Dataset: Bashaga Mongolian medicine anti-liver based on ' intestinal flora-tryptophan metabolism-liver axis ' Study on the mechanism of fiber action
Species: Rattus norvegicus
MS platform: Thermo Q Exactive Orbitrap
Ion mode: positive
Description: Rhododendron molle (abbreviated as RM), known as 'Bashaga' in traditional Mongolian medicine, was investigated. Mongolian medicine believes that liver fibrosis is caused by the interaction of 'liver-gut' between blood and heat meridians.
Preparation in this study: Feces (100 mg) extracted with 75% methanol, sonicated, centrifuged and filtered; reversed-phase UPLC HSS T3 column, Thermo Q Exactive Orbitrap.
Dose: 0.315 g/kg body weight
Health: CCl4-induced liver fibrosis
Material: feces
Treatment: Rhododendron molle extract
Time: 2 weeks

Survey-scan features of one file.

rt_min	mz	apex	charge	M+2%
7.02	179.1432	2.0e5	-	-
7.05	573.3404	1.6e6	1	-
7.05	337.2369	1.3e6	-	-
7.05	549.3427	7.5e5	-	-
7.05	353.2685	7.4e5	-	-
7.05	568.3399	6.8e5	-	-
7.05	111.5222	6.7e5	-	-
7.05	299.2580	5.9e5	-	-
7.05	339.2512	5.6e5	-	-
7.05	421.3092	4.9e5	-	-
7.05	319.2266	4.9e5	-	-
7.05	515.2964	4.8e5	-	-
7.05	263.2369	3.8e5	-	-
7.05	393.2616	3.5e5	-	-
7.05	286.2559	3.3e5	-	-
7.05	186.9811	2.5e5	-	-
7.05	261.2211	2.4e5	-	-
7.09	421.3462	2.2e6	-	-
7.09	457.3312	2.2e6	1	-
7.09	141.9834	1.8e6	-	-
7.09	309.2058	7.0e5	-	-
7.09	427.2845	6.9e5	-	-
7.09	165.9829	5.9e5	-	-
7.09	427.2076	5.8e5	-	-
7.09	184.9856	5.7e5	-	-
7.09	371.3672	5.7e5	-	-
7.09	466.3528	4.7e5	-	-
7.09	200.2278	4.4e5	-	-
7.09	223.9883	3.7e5	-	-
7.09	200.2296	3.6e5	-	-
7.09	414.3083	3.2e5	-	-
7.09	118.1229	2.9e5	-	-
7.09	220.1542	2.8e5	-	-
7.09	201.9757	2.7e5	-	-
7.09	146.9804	2.7e5	-	-
7.09	294.2144	2.1e5	-	-
7.09	573.3171	2.0e5	-	-
7.09	327.2680	1.7e5	-	-
7.09	338.3417	1.7e5	-	-
7.09	399.2126	1.7e5	-	-
7.12	298.3103	2.4e6	-	-
7.12	586.3796	2.2e6	1	-
7.12	431.3155	2.1e6	1	-
7.12	411.3579	1.4e6	1	-
7.12	305.2472	2.5e5	-	-
7.16	478.2922	1.7e6	-	-
7.16	369.2780	1.4e6	-	-
7.16	469.3305	1.2e6	-	-
7.16	487.3411	9.4e5	-	-
7.16	449.2872	5.5e5	-	-
7.16	451.3204	5.4e5	-	-
7.16	128.0496	4.2e5	-	-
7.16	387.3261	3.8e5	-	-
7.19	315.2320	1.6e6	-	-
7.19	395.3305	1.3e6	-	-
7.19	311.2732	1.2e6	-	-
7.19	358.3310	1.2e6	-	-
7.19	169.1222	1.2e6	-	-
7.19	829.5546	1.1e6	-	-
7.19	357.3539	1.0e6	-	-
7.19	170.0964	1.0e6	-	-
7.19	239.1428	9.2e5	-	-
7.19	157.1011	9.2e5	-	-
7.19	273.1846	9.0e5	-	-
7.19	834.5081	6.2e5	-	-
7.19	398.2409	5.2e5	-	-
7.19	295.2413	4.0e5	-	-
7.19	426.3570	3.7e5	-	-
7.19	171.1168	3.6e5	-	-
7.19	109.1013	3.1e5	-	-
7.19	105.0696	1.8e5	-	-
7.23	225.1636	2.4e6	-	-
7.23	287.2000	2.3e6	-	-
7.23	105.0703	2.3e6	-	-
7.23	219.1742	2.3e6	-	-
7.23	514.3164	2.2e6	-	-
7.23	241.1949	2.2e6	-	-
7.23	177.1274	2.2e6	-	-
7.23	838.5032	1.9e6	-	-
7.23	257.2260	1.9e6	-	-
7.23	223.1690	1.8e6	-	-
7.23	398.3050	1.8e6	1	-
7.23	599.3684	1.8e6	-	-
7.23	173.1324	1.8e6	-	-
7.23	229.1585	1.7e6	-	-
7.23	217.1949	1.7e6	-	-
7.23	107.0858	1.6e6	-	-
7.23	749.5709	1.6e6	-	-
7.23	174.0550	1.5e6	-	-
7.23	237.1847	1.5e6	-	-
7.23	412.2733	1.5e6	-	-
7.23	203.1430	1.4e6	-	-
7.23	889.4884	1.4e6	-	-
7.23	163.1117	1.4e6	-	-
7.23	488.2456	1.3e6	1	-
7.23	109.1016	1.3e6	-	-
7.23	193.1223	1.3e6	-	-
7.23	155.1065	1.2e6	-	-
7.23	189.1273	1.2e6	-	-
7.23	289.2160	1.2e6	-	-
7.23	196.3954	1.1e6	-	-
7.23	483.3084	1.1e6	-	-
7.23	546.3209	1.0e6	1	-
7.23	185.1324	1.0e6	-	-
7.23	132.0808	8.8e5	-	-
7.23	123.1170	7.7e5	-	-
7.23	233.1535	6.7e5	-	-
7.23	529.2494	6.5e5	-	-
7.23	433.2907	5.9e5	-	-
7.23	153.0909	5.5e5	-	-
7.23	191.1430	5.3e5	-	-
7.23	227.1794	5.0e5	-	-
7.23	217.1586	4.9e5	-	-
7.23	165.1274	4.6e5	-	-
7.23	143.0856	4.6e5	-	-
7.23	519.3297	4.2e5	-	-
7.26	399.3580	1.9e6	-	-
7.26	481.3293	1.2e6	-	-
7.26	199.1480	9.6e5	-	-
7.26	257.1899	7.8e5	-	-
7.26	191.1794	7.8e5	-	-
7.26	663.4443	6.4e5	-	-
7.26	477.3192	6.4e5	-	-
7.26	245.1899	2.5e5	-	-
7.30	342.3366	1.8e6	-	-
7.30	805.5576	1.6e6	-	-
7.30	665.4595	1.4e6	1	-
7.30	600.3564	1.0e6	-	-
7.30	499.3397	9.9e5	-	-
7.30	558.4622	9.2e5	-	-
7.30	257.6550	5.7e5	-	-
7.30	396.3336	5.7e5	-	-
7.30	529.3501	5.1e5	-	-
7.30	213.1637	4.5e5	-	-
7.30	529.2716	4.2e5	-	-
7.30	528.2637	4.1e5	-	-
7.33	415.3201	1.7e6	1	-
7.33	468.3681	1.5e6	-	-
7.33	281.2474	1.1e6	-	-
7.33	299.2578	8.3e5	-	-
7.33	219.1378	2.7e5	-	-
7.33	467.3142	2.4e5	-	-
7.37	409.3461	2.0e6	1	-
7.37	397.3100	1.1e6	-	-
7.37	503.3705	1.1e6	1	-
7.37	374.3262	7.8e5	-	-
7.37	445.3675	7.2e5	1	-
7.37	445.3313	5.5e5	-	-
7.37	659.3163	4.7e5	-	-
7.37	245.1535	4.4e5	-	-
7.37	233.1900	3.4e5	-	-
7.37	324.2719	2.8e5	-	-
7.37	486.3276	2.6e5	-	-
7.37	414.3082	2.6e5	-	-
7.37	128.9509	2.4e5	-	-
7.37	501.3194	2.4e5	-	-
7.37	515.2973	2.3e5	-	-
7.37	437.3262	2.2e5	-	-
7.40	455.3518	2.5e6	1	-
7.40	293.2109	2.3e6	1	-
7.40	423.3621	1.5e6	1	-
7.40	459.3832	8.6e5	-	-
7.40	273.2576	6.2e5	-	-
7.40	498.3270	4.6e5	-	-
7.40	547.3617	2.7e5	-	-
7.40	670.3633	2.7e5	-	-
7.40	426.3084	2.2e5	-	-
7.40	171.9930	2.0e5	-	-
7.40	385.2737	1.7e5	-	-
7.44	359.1851	1.5e6	-	-
7.44	417.2964	1.3e6	-	-
7.44	358.3678	6.3e5	-	-
7.44	391.2454	4.0e5	-	-
7.44	102.5360	2.4e5	-	-
7.44	377.2625	2.1e5	-	-
7.44	487.3043	1.7e5	-	-
7.48	439.3206	2.3e6	1	-
7.48	506.3842	2.2e6	1	-
7.48	463.2819	1.8e6	1	-
7.48	443.3155	1.6e6	1	-
7.48	488.3735	1.4e6	-	-
7.48	313.2736	1.3e6	1	-
7.48	381.3151	7.4e5	-	-
7.48	421.3095	7.3e5	-	-
7.48	528.3657	6.9e5	-	-
7.48	311.2216	5.9e5	-	-
7.48	314.3053	5.7e5	-	-
7.48	470.3625	5.6e5	1	-
7.48	393.3146	4.3e5	-	-
7.48	399.2869	3.4e5	-	-
7.48	209.0962	3.0e5	-	-
7.48	353.2666	2.9e5	-	-
7.48	366.2668	2.8e5	-	-
7.48	526.3023	2.2e5	-	-
7.48	654.3635	1.8e5	-	-
7.51	326.3780	8.7e5	-	-
7.51	423.2895	3.7e5	-	-
7.51	449.3260	3.3e5	-	-
7.51	195.0806	2.9e5	-	-
7.51	481.2926	2.3e5	-	-
